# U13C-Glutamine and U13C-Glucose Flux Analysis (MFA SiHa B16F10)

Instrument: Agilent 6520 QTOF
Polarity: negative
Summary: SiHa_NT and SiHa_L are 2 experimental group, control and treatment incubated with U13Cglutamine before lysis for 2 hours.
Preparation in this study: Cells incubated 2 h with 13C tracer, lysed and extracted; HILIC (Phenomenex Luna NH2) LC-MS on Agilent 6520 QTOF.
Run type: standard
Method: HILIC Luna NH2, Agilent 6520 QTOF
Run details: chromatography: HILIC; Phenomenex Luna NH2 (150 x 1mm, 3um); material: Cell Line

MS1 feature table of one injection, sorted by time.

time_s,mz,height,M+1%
786,452.936,1.4e3,-
786,528.908,1.2e3,-
787,743.145,1.4e3,-
787,280.365,1.2e3,-
787,318.910,1.1e3,-
788,314.906,1.7e3,-
788,605.193,1.2e3,-
789,434.833,2.2e3,-
789,356.859,2.0e3,-
789,257.954,1.3e3,-
789,709.186,1.3e3,-
790,546.234,1.6e3,-
790,246.941,1.2e3,-
790,547.226,1.1e3,-
790,383.834,1.1e3,-
791,339.886,1.7e3,-
791,310.348,1.3e3,-
792,417.843,1.6e3,-
792,491.010,1.4e3,-
792,572.238,1.4e3,-
792,406.980,1.2e3,-
792,379.319,1.1e3,-
793,612.787,1.7e3,-
793,255.233,1.5e3,-
793,595.774,1.3e3,-
794,671.707,2.6e3,-
794,286.912,2.1e3,-
794,810.648,1.4e3,68
795,416.826,2.1e3,-
795,546.229,1.5e3,-
795,373.044,1.4e3,-
796,347.017,1.2e3,-
798,339.882,1.7e3,-
800,314.905,1.9e3,-
800,624.204,1.2e3,-
800,423.990,1.2e3,-
800,699.680,1.1e3,-
801,649.218,1.7e3,-
801,485.259,1.1e3,-
805,690.724,1.9e3,42
805,277.879,1.2e3,-
806,808.654,2.2e3,-
806,455.851,1.2e3,-
806,511.810,1.1e3,-
807,257.958,1.8e3,-
807,332.997,1.2e3,-
808,416.828,2.8e3,-
808,672.718,2.6e3,-
808,271.886,1.8e3,-
808,555.787,1.4e3,-
808,246.942,1.3e3,-
808,514.818,1.1e3,-
809,454.872,1.9e3,-
809,317.927,1.9e3,-
809,561.739,1.8e3,-
809,268.087,1.6e3,-
809,477.826,1.5e3,-
809,409.825,1.2e3,-
810,339.884,2.3e3,-
810,207.070,1.7e3,-
810,364.825,1.6e3,-
810,435.850,1.5e3,-
810,310.351,1.4e3,-
810,374.947,1.2e3,-
810,550.983,1.1e3,-
811,451.933,2.1e3,-
811,347.013,1.5e3,-
811,372.039,1.3e3,-
812,356.856,2.9e3,-
812,689.718,1.7e3,-
812,631.215,1.5e3,-
812,485.263,1.5e3,-
813,561.744,1.7e3,-
813,318.913,1.7e3,-
813,405.983,1.7e3,-
813,257.954,1.5e3,-
814,256.872,2.5e3,-
814,417.845,1.6e3,-
814,255.234,1.4e3,-
815,323.868,2.4e3,-
815,554.775,2.4e3,-
815,389.982,1.3e3,-
815,596.773,1.2e3,-
815,528.915,1.1e3,-
816,346.017,1.9e3,-
816,246.940,1.5e3,-
816,382.833,1.5e3,-
816,373.949,1.3e3,-
816,958.981,1.2e3,-
816,409.822,1.1e3,-
817,399.843,2.8e3,-
817,314.902,2.0e3,-
817,405.982,1.6e3,-
817,317.925,1.6e3,-
817,442.805,1.3e3,-
818,423.996,1.2e3,-
819,689.713,1.8e3,-
819,285.049,1.6e3,-
819,457.838,1.4e3,-
819,364.887,1.3e3,-
819,512.804,1.1e3,-
819,605.204,1.1e3,-
819,505.816,1.1e3,-
820,391.972,3.1e3,-
820,196.994,1.8e3,-
821,482.961,2.1e3,-
821,533.814,1.8e3,-
821,537.801,1.2e3,-
821,277.882,1.1e3,-
822,709.192,1.4e3,-
823,285.851,1.3e3,-
823,613.787,1.1e3,-
823,331.858,1.1e3,-
824,751.688,1.3e3,-
824,407.989,1.3e3,-
824,769.164,1.1e3,-
825,278.931,1.7e3,-
826,690.727,2.4e3,-
826,632.746,1.8e3,-
827,416.825,2.8e3,-
827,423.794,2.2e3,-
827,408.987,1.3e3,-
827,349.026,1.3e3,-
828,271.888,1.5e3,-
828,555.787,1.2e3,-
828,427.004,1.2e3,-
828,505.814,1.1e3,-
829,280.365,1.8e3,-
829,632.748,1.7e3,-
829,457.833,1.6e3,-
829,246.943,1.5e3,-
829,310.350,1.4e3,-
829,624.209,1.2e3,-
830,612.786,2.3e3,-
830,750.679,2.2e3,-
830,690.734,2.0e3,-
830,343.940,1.3e3,-
831,314.984,2.1e3,-
831,417.840,1.6e3,-
831,285.045,1.5e3,-
831,448.839,1.3e3,-
831,355.030,1.2e3,-
831,382.831,1.1e3,-
832,423.798,2.1e3,-
832,454.868,2.0e3,-
832,283.973,1.8e3,-
832,268.087,1.6e3,-
832,406.980,1.3e3,-
832,303.863,1.2e3,-
832,197.903,1.2e3,-
833,536.810,3.0e3,-
833,510.891,1.8e3,41
833,373.046,1.6e3,-
833,198.902,1.4e3,-
833,691.718,1.3e3,-
834,349.026,1.2e3,-
834,423.991,1.2e3,-
834,285.847,1.1e3,-
834,512.802,1.1e3,-
835,382.841,1.2e3,-
836,408.992,1.2e3,-
836,593.786,1.1e3,-
837,811.645,1.1e3,-
838,533.814,2.1e3,-
838,632.751,1.9e3,-
838,516.803,1.2e3,-
839,317.928,1.7e3,-
839,806.994,1.4e3,-
840,257.952,1.7e3,-
840,303.859,1.3e3,-
841,482.957,2.1e3,34
841,654.747,1.2e3,-
841,868.615,1.2e3,71
842,239.915,1.4e3,-
842,631.212,1.3e3,-
842,365.824,1.1e3,-
843,399.841,2.9e3,-
843,246.941,1.6e3,-
843,277.878,1.3e3,-
843,409.821,1.2e3,-
844,373.946,1.9e3,-
844,455.851,1.3e3,-
844,324.865,1.3e3,-
844,401.826,1.2e3,-
844,426.998,1.1e3,-
845,268.085,1.7e3,-
845,364.888,1.3e3,-
846,451.937,1.9e3,-
847,392.965,2.8e3,-
847,373.042,1.6e3,-
847,317.924,1.5e3,-
848,691.722,1.5e3,-
848,255.234,1.3e3,-
848,374.956,1.2e3,-
849,546.234,1.5e3,-
850,346.017,1.9e3,-
850,471.295,1.7e3,-
850,156.946,1.7e3,-
850,452.930,1.3e3,-
850,149.919,1.2e3,-
851,313.991,2.8e3,-
851,339.883,1.9e3,-
851,364.827,1.5e3,-
851,242.106,1.2e3,-
852,216.912,1.4e3,-
852,886.628,1.1e3,-
853,416.828,2.8e3,-
853,417.844,1.7e3,-
853,285.050,1.3e3,-
854,454.872,1.9e3,-
854,595.779,1.7e3,-
854,278.934,1.4e3,-
854,751.686,1.4e3,-
855,968.025,3.1e3,18
855,356.856,3.0e3,-
855,477.824,1.8e3,-
855,458.834,1.4e3,-
855,330.015,1.2e3,-
855,409.830,1.1e3,-
855,640.716,1.1e3,-
856,318.910,1.4e3,-
856,632.206,1.2e3,-
857,339.889,1.6e3,-
857,448.845,1.3e3,-
857,705.998,1.2e3,-
857,470.790,1.1e3,43
858,504.817,3.0e3,-
858,623.204,2.3e3,-
858,632.746,2.0e3,-
858,285.047,1.4e3,-
859,868.621,1.2e3,-
860,457.839,1.7e3,-
860,332.004,1.4e3,-
861,442.805,1.4e3,-
861,709.193,1.1e3,-
862,997.023,2.8e3,-
862,690.727,2.3e3,-
862,435.850,1.7e3,-
862,866.019,1.4e3,-
862,537.803,1.3e3,-
862,408.993,1.2e3,-
863,416.833,2.4e3,-
863,683.175,1.8e3,-
863,561.743,1.6e3,48
864,242.104,1.4e3,-
864,593.778,1.1e3,-
865,257.954,1.8e3,-
865,332.000,1.7e3,-
865,409.305,1.3e3,-
867,317.927,1.8e3,-
868,968.013,3.0e3,-
868,1001.927,1.8e3,-
868,708.783,1.2e3,-
868,389.984,1.1e3,-
869,612.788,2.3e3,-
869,339.885,1.8e3,-
869,286.912,1.6e3,-
870,554.776,2.8e3,-
871,473.848,2.8e3,-
871,257.072,2.8e3,-
872,477.823,1.9e3,-
872,673.714,1.9e3,-
872,624.206,1.3e3,-
872,614.783,1.1e3,-
874,809.651,2.3e3,-
875,246.939,1.6e3,-
875,511.811,1.3e3,-
876,550.980,1.2e3,-
876,699.686,1.2e3,-
877,313.985,2.7e3,-
877,571.239,2.0e3,-
877,502.772,1.7e3,-
877,373.042,1.5e3,-
877,546.231,1.4e3,-
877,691.719,1.2e3,-
878,318.906,1.6e3,-
878,278.930,1.6e3,-
878,511.815,1.3e3,-
878,691.730,1.2e3,-
878,408.990,1.1e3,-
879,956.989,2.5e3,-
879,503.770,1.2e3,-
879,769.157,1.1e3,-
880,346.018,1.5e3,-
880,198.902,1.3e3,-
881,283.973,1.6e3,-
881,277.879,1.5e3,-
881,417.838,1.4e3,-
881,528.911,1.2e3,-
882,554.774,2.8e3,-
882,561.737,1.8e3,-
882,193.908,1.6e3,-
882,649.219,1.5e3,51
882,401.834,1.1e3,-
883,612.787,2.2e3,-
883,339.886,1.9e3,-
883,505.818,1.3e3,-
883,811.654,1.2e3,-
884,246.940,1.4e3,-
885,633.760,1.1e3,-
886,216.910,1.3e3,-
887,286.914,1.5e3,-
887,562.739,1.3e3,-
887,410.818,1.1e3,-
890,455.846,1.7e3,-
892,323.866,2.1e3,-
892,699.678,1.4e3,-
893,314.987,1.7e3,-
893,448.841,1.3e3,-
894,339.888,1.6e3,-
894,347.012,1.1e3,-
895,285.047,1.4e3,-
895,196.993,1.3e3,-
896,958.982,1.3e3,-
897,280.366,1.5e3,-
897,400.841,1.2e3,-
897,349.030,1.2e3,-
897,343.943,1.2e3,-
898,631.214,1.5e3,-
898,207.069,1.3e3,-
898,709.182,1.3e3,-
898,537.803,1.3e3,-
898,283.975,1.2e3,-
898,389.980,1.1e3,-
899,477.823,2.0e3,-
900,571.241,2.0e3,-
900,236.921,1.2e3,-
900,401.826,1.1e3,-
901,632.745,2.4e3,46
901,506.813,1.2e3,-
902,373.042,1.5e3,-
902,743.142,1.3e3,-
902,640.712,1.2e3,-
902,176.044,1.1e3,-
903,809.647,2.5e3,-
903,286.912,1.7e3,-
905,673.722,1.8e3,-
906,623.206,2.2e3,-
906,318.910,1.7e3,-
906,485.261,1.1e3,-
907,389.984,1.2e3,-
907,355.026,1.2e3,-
908,435.849,1.6e3,-
908,278.930,1.6e3,-
909,417.846,1.5e3,-
909,283.972,1.3e3,-
909,511.811,1.3e3,-
909,691.723,1.3e3,-
910,285.045,1.4e3,-
911,632.744,2.3e3,-
911,886.627,1.4e3,-
911,303.858,1.1e3,-
912,408.989,1.4e3,-
912,198.907,1.2e3,-
912,869.619,1.1e3,-
913,956.982,2.5e3,-
913,571.246,1.7e3,-
913,442.802,1.6e3,-
913,400.846,1.2e3,-
914,596.781,1.8e3,-
914,752.678,1.2e3,-
914,709.192,1.2e3,-
916,382.834,1.3e3,-
917,448.847,1.5e3,-
917,196.996,1.3e3,-
919,416.829,3.0e3,-
919,448.839,1.4e3,-
921,313.988,2.8e3,-
923,318.910,1.8e3,-
923,257.953,1.5e3,-
923,506.815,1.5e3,-
923,277.882,1.3e3,-
924,405.983,1.7e3,-
924,866.013,1.4e3,-
924,331.999,1.3e3,-
924,503.767,1.1e3,-
925,631.210,1.1e3,-
926,435.849,1.5e3,-
926,743.144,1.2e3,64
926,340.335,1.1e3,-
927,751.683,1.7e3,-
928,156.946,1.7e3,-
929,485.261,1.2e3,-
930,323.867,2.1e3,-
930,673.725,1.8e3,-
930,640.716,1.4e3,-
930,409.302,1.2e3,-
930,271.887,1.2e3,-
930,471.295,1.2e3,-
930,375.866,1.1e3,-
931,555.779,1.8e3,-
931,246.940,1.8e3,-
931,373.045,1.6e3,-
931,406.980,1.3e3,-
931,866.019,1.2e3,-
931,580.746,1.1e3,-
932,257.072,2.5e3,-
932,997.022,2.5e3,-
932,1001.924,2.0e3,-
932,596.776,1.9e3,-
